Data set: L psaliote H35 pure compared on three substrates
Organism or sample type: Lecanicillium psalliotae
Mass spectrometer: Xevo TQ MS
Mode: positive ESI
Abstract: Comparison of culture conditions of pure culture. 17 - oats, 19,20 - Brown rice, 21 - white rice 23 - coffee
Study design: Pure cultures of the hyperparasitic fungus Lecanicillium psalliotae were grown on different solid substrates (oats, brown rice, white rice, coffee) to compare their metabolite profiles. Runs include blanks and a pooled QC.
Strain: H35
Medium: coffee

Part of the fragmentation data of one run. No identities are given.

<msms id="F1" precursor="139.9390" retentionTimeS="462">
<mz>128.058</mz>
<intensity>100</intensity>
</msms>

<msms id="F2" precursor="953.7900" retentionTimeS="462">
<mz>262.091 295.225 351.208 353.235 355.094 639.507 671.484 674.526 728.413 936.636</mz>
<intensity>57 44 47 61 52 100 88 57 51 54</intensity>
</msms>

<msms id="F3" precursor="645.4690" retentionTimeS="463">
<mz>279.234 337.266 337.280 367.278 466.340 559.404 599.520 607.468 629.484 645.470</mz>
<intensity>9 16 11 9 9 12 9 9 13 100</intensity>
</msms>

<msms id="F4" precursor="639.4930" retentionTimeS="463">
<mz>264.268 281.191 282.280 313.266 313.277 318.303 592.417 622.607 623.606 623.629</mz>
<intensity>14 11 15 22 9 16 9 100 19 14</intensity>
</msms>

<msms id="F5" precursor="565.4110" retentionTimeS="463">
<mz>160.074 193.102 277.164 282.163 309.181 310.176 441.807 534.409 535.404 563.420</mz>
<intensity>49 40 34 37 100 34 49 36 67 28</intensity>
</msms>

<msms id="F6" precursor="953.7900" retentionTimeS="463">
<mz>184.072 226.057 339.293 345.144 353.239 673.501 673.563 675.528 711.489 795.630</mz>
<intensity>40 38 38 32 47 100 39 69 43 57</intensity>
</msms>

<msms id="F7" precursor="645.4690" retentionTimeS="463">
<mz>243.207 262.246 264.265 311.256 337.279 367.283 529.399 607.457 629.487 645.463</mz>
<intensity>63 34 35 34 34 62 32 66 46 100</intensity>
</msms>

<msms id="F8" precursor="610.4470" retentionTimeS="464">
<mz>249.128 249.162 277.157 295.170 309.190 355.068 559.414 591.437 592.430 610.452</mz>
<intensity>31 29 53 28 20 28 17 19 22 100</intensity>
</msms>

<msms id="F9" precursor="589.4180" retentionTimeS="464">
<mz>171.078 175.074 241.155 277.158 281.191 309.182 547.430 549.442 558.417 589.425</mz>
<intensity>8 9 23 23 7 39 9 16 8 100</intensity>
</msms>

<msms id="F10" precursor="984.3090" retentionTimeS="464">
<mz>266.997 281.049 341.017 342.019 355.068 356.070 357.060 357.078 429.085 431.086</mz>
<intensity>25 35 45 24 100 68 26 18 19 15</intensity>
</msms>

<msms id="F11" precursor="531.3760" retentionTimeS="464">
<mz>71.082 105.003 160.079 162.079 164.065 165.064 220.020 262.266 277.162 404.796</mz>
<intensity>35 54 48 44 100 37 35 52 58 77</intensity>
</msms>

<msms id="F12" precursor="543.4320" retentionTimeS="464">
<mz>158.062 174.055 175.062 176.070 177.075 191.074 191.086 192.084 525.440 526.433</mz>
<intensity>16 18 32 100 16 21 23 25 49 53</intensity>
</msms>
